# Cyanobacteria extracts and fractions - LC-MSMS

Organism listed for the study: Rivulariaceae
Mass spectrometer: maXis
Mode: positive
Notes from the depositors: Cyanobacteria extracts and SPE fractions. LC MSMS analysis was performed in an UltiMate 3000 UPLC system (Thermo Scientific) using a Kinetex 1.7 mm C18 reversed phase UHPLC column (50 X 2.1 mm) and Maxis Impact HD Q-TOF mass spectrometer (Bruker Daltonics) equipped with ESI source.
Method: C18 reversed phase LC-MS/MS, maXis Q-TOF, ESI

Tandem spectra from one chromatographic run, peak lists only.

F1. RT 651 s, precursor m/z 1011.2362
mass/charge:
225.0192 299.0438 373.0643 374.0638 447.0859 448.0877 449.0820 450.0659 467.0992 468.0998 469.0955 521.1158 522.1090 523.1052 541.1185 542.1215 543.1131 544.1211 615.1429 616.1353 617.1462 618.1288 673.2396 689.1617 691.1449 705.2645 839.4842 921.1094 943.2465 944.2496 945.1410 945.2489 946.2455 947.2480 947.5971 948.2538
rel_int:
0.05 0.04 0.16 0.03 0.52 0.25 0.15 0.03 0.10 0.07 0.06 0.13 0.07 0.02 0.56 0.20 0.23 0.05 0.17 0.12 0.07 0.02 0.05 0.03 0.02 0.05 0.03 0.02 1.00 0.95 0.02 0.67 0.32 0.22 0.02 0.06

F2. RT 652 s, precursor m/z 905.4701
mass/charge:
130.0227 223.0508 284.9932 299.0482 300.0500 355.0600 356.0585 363.1776 371.0800 429.0823 581.2416 583.2518 584.2506 605.2455 607.2601 628.2458 629.2415 835.4438 837.4816 838.4844 839.4829 840.4899 841.4964 875.5629 885.5513 902.1348 902.5687 903.5648 905.4736
rel_int:
0.01 0.02 0.01 0.02 0.02 0.05 0.02 0.01 0.01 0.01 0.03 0.05 0.02 0.01 0.01 0.02 0.01 0.01 1.00 0.48 0.16 0.05 0.02 0.01 0.01 0.01 0.02 0.03 0.04

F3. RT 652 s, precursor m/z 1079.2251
mass/charge:
134.9928 169.0320 284.9959 285.9989 286.9867 299.0499 300.0586 301.0554 341.0034 355.0624 356.0599 357.0598 358.0569 359.0239 359.0556 360.0224 371.0944 372.0959 373.0929 374.0957 430.0814 431.0757 432.0977 433.0797 445.1140 447.1177 448.1158 449.0910 922.1385 943.2468 944.2460 945.2481 946.2454 947.2355 948.2386 1077.2687
rel_int:
0.05 0.06 0.03 0.04 0.04 0.07 0.04 0.06 0.05 0.09 0.12 0.20 0.12 0.06 0.07 0.07 0.09 0.04 0.08 0.06 0.06 0.07 0.04 0.07 0.05 0.03 0.03 0.04 0.05 1.00 0.85 0.66 0.31 0.20 0.05 0.24

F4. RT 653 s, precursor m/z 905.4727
mass/charge:
223.0469 225.0276 237.0610 270.9720 281.0369 298.0764 355.0600 356.0646 373.0906 429.0855 430.0872 446.1216 581.2415 582.2379 583.2534 584.2603 585.2552 592.2775 605.2354 607.2573 624.2523 625.2685 627.2465 628.2470 629.2368 835.5161 837.4828 838.4850 839.4916 840.4986 860.4646 885.5624 886.5570 901.6224 903.5689 905.4706
rel_int:
0.02 0.01 0.01 0.01 0.01 0.01 0.06 0.03 0.01 0.02 0.01 0.01 0.03 0.01 0.08 0.02 0.01 0.01 0.01 0.03 0.03 0.02 0.01 0.02 0.02 0.01 1.00 0.50 0.21 0.04 0.01 0.02 0.01 0.02 0.05 0.03

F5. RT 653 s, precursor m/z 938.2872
mass/charge:
73.0106 147.0405 221.0694 223.0451 225.0253 237.0623 238.0639 239.0755 266.9860 281.0368 284.9995 295.0925 297.0720 299.0487 300.0537 301.0474 311.0839 341.0050 342.0084 355.0616 356.0615 357.0582 359.0182 360.0227 361.0162 371.0922 372.0956 373.0781 415.0293 416.0297 429.0836 430.0867 431.0750 445.1161 446.1109 447.1043
rel_int:
0.06 0.04 0.05 0.11 0.10 0.58 0.07 0.08 0.04 0.10 0.12 0.07 0.06 0.34 0.07 0.07 0.06 0.14 0.05 1.00 0.36 0.30 0.42 0.16 0.07 0.46 0.16 0.12 0.09 0.05 0.38 0.20 0.04 0.09 0.07 0.05

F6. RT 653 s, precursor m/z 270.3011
mass/charge:
83.0517 102.0973 186.2018 187.2212 226.2364 270.3008
rel_int:
0.03 0.06 0.35 0.03 0.26 1.00

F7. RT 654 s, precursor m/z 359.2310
mass/charge:
90.9435 357.2118 357.2513 359.2332
rel_int:
0.13 0.06 0.63 1.00

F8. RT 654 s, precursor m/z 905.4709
mass/charge:
167.0378 190.0490 223.0470 225.0284 239.0778 281.0387 299.0477 300.0557 345.0157 355.0587 357.0640 359.0178 371.0973 372.0871 429.0905 430.0816 581.2310 582.2405 583.1855 583.2485 584.2567 605.2395 606.2509 607.2618 628.2400 629.2390 630.2388 837.4813 838.4854 839.4849 840.4879 841.4849 875.5767 885.5676 903.5669 905.4618
rel_int:
0.01 0.02 0.03 0.01 0.01 0.01 0.03 0.01 0.02 0.06 0.01 0.02 0.04 0.01 0.01 0.01 0.03 0.02 0.01 0.03 0.01 0.04 0.01 0.02 0.03 0.02 0.01 1.00 0.44 0.20 0.06 0.02 0.02 0.02 0.03 0.05

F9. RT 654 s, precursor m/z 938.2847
mass/charge:
149.0183 167.0317 221.0652 223.0475 225.0252 237.0628 238.0648 239.0731 240.0804 281.0356 282.0367 284.9925 297.0667 299.0506 300.0481 301.0524 341.0052 355.0607 356.0634 357.0594 358.0560 359.0190 360.0217 361.0218 371.0912 372.0891 373.0886 415.0300 429.0846 430.0849 431.0833 445.1135 446.1145 447.0983 503.1067 504.1056
rel_int:
0.08 0.06 0.05 0.22 0.07 0.62 0.13 0.13 0.06 0.08 0.06 0.09 0.08 0.33 0.06 0.06 0.09 1.00 0.31 0.25 0.09 0.39 0.07 0.08 0.25 0.08 0.13 0.09 0.37 0.22 0.07 0.16 0.08 0.06 0.09 0.06

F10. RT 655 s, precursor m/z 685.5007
mass/charge:
90.9433 221.0676 223.0595 225.0226 226.9309 239.0791 240.0727 299.0452 341.0108 342.0062 355.0608 356.0576 359.0198 360.0173 361.0111 418.9827 419.9911 429.0807 431.0780 432.0787 617.5115 618.5148 619.5250 621.4120 682.5794
rel_int:
0.09 0.04 0.03 0.04 0.04 0.06 0.03 0.04 0.03 0.02 0.10 0.06 0.05 0.03 0.06 0.03 0.02 0.07 0.04 0.03 1.00 0.48 0.07 0.06 0.06

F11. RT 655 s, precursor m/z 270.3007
mass/charge:
69.0351 102.1008 184.1829 186.2011 187.2059 226.2343 227.2396 268.2524 270.3011
rel_int:
0.03 0.03 0.04 0.33 0.04 0.15 0.04 0.03 1.00

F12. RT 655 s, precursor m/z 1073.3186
mass/charge:
167.0329 221.0673 223.0448 224.0469 225.0247 239.0773 266.9839 281.0371 284.9958 297.0714 299.0489 300.0498 301.0513 341.0056 355.0603 356.0612 357.0585 358.0602 359.0200 360.0201 361.0181 371.0932 372.0938 373.0859 374.0864 415.0312 416.0292 429.0826 430.0835 431.0793 445.1147 446.1144 447.1100 503.1058 504.1049 505.1004
rel_int:
0.07 0.04 0.11 0.04 0.06 0.08 0.05 0.10 0.10 0.06 0.31 0.06 0.04 0.10 1.00 0.30 0.20 0.05 0.32 0.12 0.07 0.51 0.21 0.12 0.04 0.04 0.03 0.38 0.15 0.13 0.18 0.08 0.04 0.07 0.04 0.05

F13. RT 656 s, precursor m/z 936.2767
mass/charge:
149.0186 167.0330 223.0442 226.9334 237.0629 238.0621 239.0723 281.0430 284.9976 285.9977 297.0685 299.0493 342.0070 355.0606 356.0623 357.0573 359.0161 360.0210 371.0930 372.0933 373.0669 415.0276 429.0828 430.0931 431.0819 445.1139 446.1136 541.1182 658.2553 864.5002 865.5102 869.2267 933.1783 933.5815 934.5722 936.2666
rel_int:
0.07 0.13 0.22 0.06 0.49 0.14 0.08 0.08 0.12 0.07 0.10 0.31 0.07 1.00 0.37 0.17 0.38 0.13 0.36 0.13 0.06 0.07 0.44 0.15 0.13 0.18 0.06 0.07 0.07 0.09 0.10 0.08 0.07 0.17 0.09 0.05

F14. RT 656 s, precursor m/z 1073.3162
mass/charge:
73.0102 147.0397 149.0187 221.0652 223.0457 225.0247 239.0775 281.0373 284.9961 285.9957 297.0695 299.0499 300.0497 301.0483 341.0066 355.0602 356.0628 357.0591 358.0573 359.0192 360.0203 361.0179 371.0927 372.0936 373.0865 415.0282 429.0828 430.0819 431.0804 432.0844 445.1125 446.1155 447.1149 503.1036 504.1052 505.1029
rel_int:
0.04 0.03 0.03 0.04 0.10 0.05 0.06 0.08 0.08 0.03 0.07 0.26 0.10 0.03 0.09 1.00 0.31 0.16 0.03 0.32 0.10 0.07 0.48 0.12 0.10 0.06 0.39 0.13 0.09 0.04 0.18 0.07 0.04 0.06 0.03 0.03

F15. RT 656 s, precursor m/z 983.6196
mass/charge:
429.0866 537.2424 538.2502 569.2809 581.2369 609.2368 610.2328 613.2664 614.2692 641.2574 642.2655 643.1987 643.2729 645.2923 646.2980 657.2123 657.2633 658.2263 671.2721 672.2906 673.2895 674.2933 675.2306 675.2922 676.2354 707.2551 919.5563 920.5446 923.5930 924.6005 925.6013 951.5909 952.5947 953.5974 954.6039 983.6173
rel_int:
0.02 0.12 0.03 0.05 0.04 0.07 0.03 0.03 0.03 0.29 0.11 0.02 0.06 0.18 0.06 0.02 0.02 0.03 0.03 0.04 0.93 0.32 0.03 0.15 0.03 0.03 0.06 0.02 0.30 0.15 0.07 1.00 0.73 0.14 0.09 0.07

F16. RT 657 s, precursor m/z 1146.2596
mass/charge:
210.9999 217.2492 285.0223 433.0693 467.0974 468.0944 469.0973 507.0883 508.0941 541.1188 542.1166 543.1142 544.1099 545.1148 581.1123 582.1187 583.1091 584.1064 615.1374 616.1377 617.1426 618.1324 655.1353 656.1448 657.1274 689.1603 690.1731 921.1291 1077.2737 1078.2698 1079.2711 1080.2664 1081.2704 1082.2618 1100.2567 1144.2150
rel_int:
0.04 0.03 0.03 0.05 0.20 0.09 0.06 0.12 0.04 1.00 0.37 0.33 0.06 0.03 0.30 0.16 0.07 0.03 0.26 0.16 0.07 0.04 0.15 0.03 0.04 0.07 0.04 0.03 0.53 0.61 0.57 0.34 0.23 0.07 0.03 0.03

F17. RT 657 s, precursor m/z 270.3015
mass/charge:
114.0949 186.1988 187.2024 188.2027 226.2359 227.2346 268.2581 270.3011
rel_int:
0.03 0.33 0.03 0.03 0.13 0.03 0.03 1.00

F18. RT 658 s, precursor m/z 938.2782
mass/charge:
73.0086 149.0203 223.0493 226.9320 237.0634 238.0653 239.0762 240.0819 281.0342 284.9949 297.0729 299.0498 300.0546 311.0874 341.0150 355.0593 356.0599 357.0597 359.0204 361.0202 371.0924 372.0904 373.0859 429.0829 431.0801 445.1148 629.2356 658.2716 662.2333 663.2333 869.2159 870.2334 871.2266 934.5714 935.5884 936.5723
rel_int:
0.09 0.17 0.19 0.12 0.67 0.13 0.20 0.11 0.12 0.23 0.09 0.37 0.10 0.12 0.08 1.00 0.37 0.19 0.23 0.10 0.23 0.15 0.09 0.31 0.09 0.10 0.12 0.15 0.08 0.10 0.11 0.08 0.09 0.09 0.10 0.15

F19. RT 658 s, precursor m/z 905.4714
mass/charge:
223.0460 226.9376 299.0496 345.0168 355.0583 356.0619 359.0181 371.0952 493.2185 581.2415 583.2574 584.2402 605.2357 606.2388 623.2374 628.2353 629.2400 835.4708 836.4801 837.4836 838.4840 839.4849 840.4954 841.5026 873.5724 903.5707 905.4709
rel_int:
0.02 0.03 0.02 0.02 0.05 0.01 0.01 0.02 0.01 0.04 0.02 0.02 0.02 0.01 0.01 0.02 0.02 0.02 0.01 1.00 0.51 0.20 0.07 0.02 0.01 0.02 0.02

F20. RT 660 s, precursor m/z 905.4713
mass/charge:
226.9349 230.9837 292.9526 345.0132 362.9157 581.2398 583.2494 584.2508 605.2404 628.2459 629.2297 837.4804 838.4867 839.4907 840.4974 841.4950 901.5540 903.5653 905.4685
rel_int:
0.05 0.01 0.01 0.02 0.02 0.04 0.04 0.03 0.01 0.02 0.02 1.00 0.45 0.28 0.08 0.03 0.01 0.02 0.04

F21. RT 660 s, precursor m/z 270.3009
mass/charge:
102.0966 133.9529 186.2002 187.2037 204.0486 226.2346 227.2381 230.1214 254.2364 270.3014
rel_int:
0.03 0.03 0.38 0.03 0.03 0.21 0.03 0.03 0.03 1.00

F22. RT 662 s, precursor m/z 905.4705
mass/charge:
226.9322 355.0634 430.9130 534.9862 581.2330 582.2401 583.2534 585.2510 607.2532 623.2452 624.2732 628.2392 629.2521 835.4581 837.3469 837.4804 838.4856 839.4902 840.4951 841.4982 842.5104 901.6047 902.5748 902.6894 903.5659 903.7128 905.4750
rel_int:
0.03 0.01 0.02 0.01 0.03 0.01 0.05 0.01 0.01 0.01 0.01 0.04 0.01 0.01 0.01 1.00 0.51 0.32 0.12 0.03 0.01 0.01 0.01 0.01 0.01 0.01 0.03

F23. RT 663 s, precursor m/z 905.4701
mass/charge:
148.9016 226.9358 232.9304 299.0429 362.9164 430.9095 581.2322 583.2526 584.2466 623.2560 624.2661 628.2402 835.4923 836.4739 837.4834 838.3530 838.4881 839.4933 840.4973 841.5028 860.4629 905.4753
rel_int:
0.01 0.04 0.01 0.01 0.03 0.01 0.03 0.06 0.02 0.02 0.01 0.05 0.01 0.01 1.00 0.01 0.45 0.34 0.15 0.04 0.01 0.03

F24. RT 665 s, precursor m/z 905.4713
mass/charge:
158.9407 190.0527 226.9343 362.9195 430.9055 564.2190 581.2289 583.2524 584.2646 605.2336 606.2479 607.2603 623.2532 624.2530 625.2521 628.2454 629.2252 630.2514 837.4833 837.9853 838.3525 838.4863 839.4958 840.5027 841.4987 842.5009 902.6362 903.5601 905.4718
rel_int:
0.02 0.01 0.05 0.03 0.01 0.01 0.03 0.06 0.02 0.03 0.01 0.01 0.06 0.02 0.01 0.02 0.02 0.01 1.00 0.01 0.01 0.49 0.40 0.18 0.03 0.01 0.01 0.02 0.06

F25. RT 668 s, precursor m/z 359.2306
mass/charge:
90.9437 156.9678 158.9398 222.9573 357.1903 357.2519 359.2294
rel_int:
0.27 0.05 0.09 0.05 0.06 0.93 1.00

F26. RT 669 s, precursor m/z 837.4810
mass/charge:
158.9410 226.9332 270.9688 294.9243 300.1857 301.1979 329.0168 362.9173 370.9382 430.9043 581.2354 582.2387 583.2515 584.2554 585.2524 615.4958 703.5600 833.6706 834.6219 835.4612 837.4812
rel_int:
0.01 0.07 0.03 0.01 0.01 0.01 0.01 0.03 0.01 0.02 0.07 0.02 0.25 0.08 0.01 0.01 0.01 0.01 0.01 0.01 1.00

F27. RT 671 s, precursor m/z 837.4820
mass/charge:
158.9368 216.0529 226.9335 230.9789 270.9737 274.9092 288.9817 301.1917 329.0149 362.9206 430.9107 431.9056 561.2653 566.8799 581.2396 582.2365 583.2523 584.2591 585.2561 586.2770 615.4860 634.4595 769.3033 833.6661 834.6311 834.6910 835.4540 835.6083 835.6810 837.4810
rel_int:
0.01 0.01 0.05 0.01 0.02 0.01 0.01 0.01 0.02 0.04 0.02 0.01 0.01 0.01 0.08 0.02 0.26 0.06 0.02 0.01 0.01 0.01 0.01 0.01 0.01 0.01 0.02 0.01 0.01 1.00

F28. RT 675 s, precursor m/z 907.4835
mass/charge:
158.9370 226.9372 292.9611 329.0092 345.0146 362.9192 430.9032 537.2186 581.2330 583.2512 584.2485 585.2332 613.2370 628.2406 629.2419 630.2409 631.2554 632.2568 837.4808 838.4872 839.3989 839.4944 840.4998 841.5042 842.5002 843.4155 843.5179 905.4692 905.6081
rel_int:
0.01 0.05 0.01 0.01 0.02 0.03 0.02 0.02 0.05 0.05 0.04 0.01 0.04 0.03 0.02 0.02 0.07 0.04 0.87 0.40 0.02 1.00 0.54 0.13 0.04 0.01 0.01 0.05 0.03

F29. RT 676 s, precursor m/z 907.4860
mass/charge:
158.9412 190.0459 226.9347 298.9565 345.0097 362.9159 430.9087 509.1995 537.2240 581.2369 583.2506 584.2579 593.2529 626.2665 628.2379 629.2388 630.2191 630.2516 631.2559 837.4822 837.6048 838.3980 838.4866 838.5941 839.4964 840.4964 841.4996 842.5113 843.4913 861.4861 873.5612 905.4636 905.6152 907.4885
rel_int:
0.01 0.01 0.05 0.01 0.01 0.01 0.03 0.01 0.01 0.03 0.08 0.02 0.01 0.01 0.02 0.03 0.01 0.01 0.03 0.73 0.01 0.01 0.31 0.01 1.00 0.40 0.14 0.03 0.01 0.01 0.02 0.01 0.01 0.03

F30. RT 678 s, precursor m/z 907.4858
mass/charge:
190.0496 226.9337 362.9182 430.9002 556.3272 581.2441 583.2480 584.2543 585.2378 595.2433 613.2429 623.2417 628.2331 629.2474 837.4817 838.4839 839.4955 840.4992 841.5039 842.5027 843.5198 905.2801 905.4573 905.5766 907.4847
rel_int:
0.02 0.05 0.03 0.02 0.01 0.02 0.08 0.02 0.02 0.01 0.01 0.01 0.02 0.01 0.66 0.35 1.00 0.47 0.15 0.04 0.01 0.01 0.02 0.01 0.04

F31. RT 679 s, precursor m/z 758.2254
mass/charge:
73.0095 147.0395 149.0195 150.0192 167.0320 221.0659 222.0681 225.0241 239.0781 240.0798 281.0371 282.0376 283.0341 284.9972 299.0493 300.0488 301.0458 341.0081 342.0082 343.0018 344.9679 355.0584 356.0597 357.0638 359.0198 360.0201 361.0132 415.0301 416.0309 417.0262 429.0803 430.0813 431.0807 503.1019 504.1030 505.1102
rel_int:
0.09 0.17 0.27 0.07 0.25 0.21 0.07 0.22 0.41 0.07 0.42 0.16 0.08 0.09 1.00 0.25 0.16 0.19 0.06 0.07 0.13 0.35 0.15 0.08 0.55 0.22 0.10 0.39 0.15 0.12 0.31 0.15 0.08 0.25 0.13 0.07

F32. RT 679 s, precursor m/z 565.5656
mass/charge:
90.9440 123.0896 156.9619 158.9400 204.0417 222.9612 226.9338 227.9379 281.2801 282.2653 283.2676 284.2670 299.2917 300.2991 309.3142 310.2977 311.3012 312.3100 327.3267 328.3286 329.3315 362.9161 475.3495 547.5497 563.3813 565.5651
rel_int:
0.06 0.01 0.03 0.17 0.01 0.02 0.33 0.02 0.22 1.00 0.20 0.02 0.18 0.04 0.17 0.97 0.27 0.05 0.20 0.04 0.01 0.03 0.02 0.02 0.03 0.07

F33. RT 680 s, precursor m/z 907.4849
mass/charge:
226.9357 292.9553 362.9171 366.9608 430.9064 555.2289 582.2335 583.2471 584.2485 585.2442 628.2347 629.2477 630.2338 631.2520 837.4810 838.4847 839.3774 839.4968 840.4997 841.4982 842.4862 842.5438 843.5048 861.4839 905.4642 907.4714
rel_int:
0.04 0.02 0.02 0.01 0.02 0.01 0.01 0.06 0.03 0.01 0.01 0.02 0.02 0.01 0.59 0.30 0.01 1.00 0.40 0.17 0.03 0.02 0.02 0.01 0.02 0.02

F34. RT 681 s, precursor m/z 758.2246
mass/charge:
73.0105 147.0400 149.0200 167.0322 221.0658 225.0255 226.0269 239.0781 240.0802 266.9861 281.0378 282.0390 283.0346 284.9989 299.0490 300.0492 301.0459 341.0079 342.0070 344.9655 355.0599 356.0630 357.0553 359.0193 360.0185 361.0175 415.0302 416.0311 417.0247 429.0823 430.0844 431.0829 474.9998 503.1021 504.1049 505.1008
rel_int:
0.08 0.12 0.28 0.30 0.20 0.29 0.08 0.35 0.08 0.05 0.47 0.10 0.06 0.12 1.00 0.36 0.17 0.23 0.05 0.13 0.46 0.16 0.08 0.59 0.18 0.13 0.35 0.20 0.09 0.32 0.17 0.09 0.06 0.19 0.16 0.14

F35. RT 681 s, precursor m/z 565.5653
mass/charge:
90.9436 158.9400 209.0965 222.9571 226.9326 227.9369 267.2509 281.2811 282.2663 283.2693 299.2929 300.2982 309.3146 310.2985 311.3017 312.3130 327.3250 328.3269 329.3398 475.3616 547.5532 562.5465 563.3724 563.3997 565.5634
rel_int:
0.07 0.13 0.02 0.02 0.25 0.02 0.02 0.18 1.00 0.19 0.26 0.09 0.19 0.98 0.27 0.02 0.27 0.06 0.02 0.01 0.03 0.02 0.02 0.03 0.10

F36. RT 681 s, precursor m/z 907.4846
mass/charge:
226.9321 362.9221 430.9073 581.2393 583.2522 584.2506 628.2392 629.2418 631.2532 632.2466 837.4808 838.4835 839.3873 839.4967 840.4980 841.4980 842.5012 905.4731 907.4867
rel_int:
0.03 0.02 0.02 0.02 0.10 0.01 0.02 0.01 0.01 0.01 0.51 0.19 0.01 1.00 0.39 0.12 0.03 0.01 0.04

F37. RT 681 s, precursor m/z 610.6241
mass/charge:
158.9418 200.9322 204.0444 222.0673 226.9322 239.0785 268.9930 281.2810 282.2666 283.2694 284.2694 299.0499 299.2930 300.2944 301.2951 309.3160 310.2971 311.3029 327.3257 328.2249 328.3298 351.2954 355.0647 400.9815 418.9899 547.5642 565.5615 566.5654 567.5809 607.3990
rel_int:
0.07 0.13 0.05 0.04 0.11 0.05 0.05 0.38 1.00 0.26 0.04 0.06 0.66 0.09 0.04 0.33 0.89 0.27 0.55 0.06 0.13 0.04 0.07 0.05 0.05 0.04 0.39 0.24 0.06 0.04

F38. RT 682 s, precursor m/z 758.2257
mass/charge:
73.0104 147.0404 149.0197 167.0321 221.0657 225.0253 226.0258 239.0789 240.0780 241.0785 281.0372 282.0373 283.0340 284.9966 299.0492 300.0504 301.0482 326.9536 341.0077 342.0101 343.0041 344.9670 355.0601 356.0594 357.0602 359.0189 360.0201 361.0172 415.0310 416.0329 417.0280 429.0829 430.0822 431.0814 503.1041 504.1063
rel_int:
0.07 0.15 0.28 0.27 0.16 0.25 0.07 0.35 0.09 0.05 0.37 0.10 0.05 0.09 1.00 0.28 0.15 0.05 0.19 0.07 0.05 0.12 0.31 0.13 0.05 0.55 0.15 0.09 0.30 0.16 0.08 0.27 0.11 0.06 0.16 0.09

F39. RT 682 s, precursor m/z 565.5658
mass/charge:
90.9439 123.0516 156.9609 158.9400 195.0770 226.9336 227.9363 281.2838 282.2657 283.2712 284.2683 299.2925 300.2972 309.3138 310.3004 311.3016 312.3094 327.3281 328.3304 429.0268 562.3760 563.3817 565.5676
rel_int:
0.12 0.02 0.03 0.34 0.02 0.43 0.03 0.17 1.00 0.21 0.03 0.21 0.06 0.18 0.99 0.26 0.03 0.21 0.03 0.02 0.02 0.03 0.10

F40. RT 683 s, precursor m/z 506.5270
mass/charge:
83.0519 158.9393 170.0100 200.9347 212.2177 256.2469 268.2850 269.2885 270.2921 300.9966 371.1785 437.1851 438.1915 506.5259
rel_int:
0.04 0.03 0.03 0.03 0.03 0.14 1.00 0.16 0.04 0.03 0.03 0.16 0.03 0.92
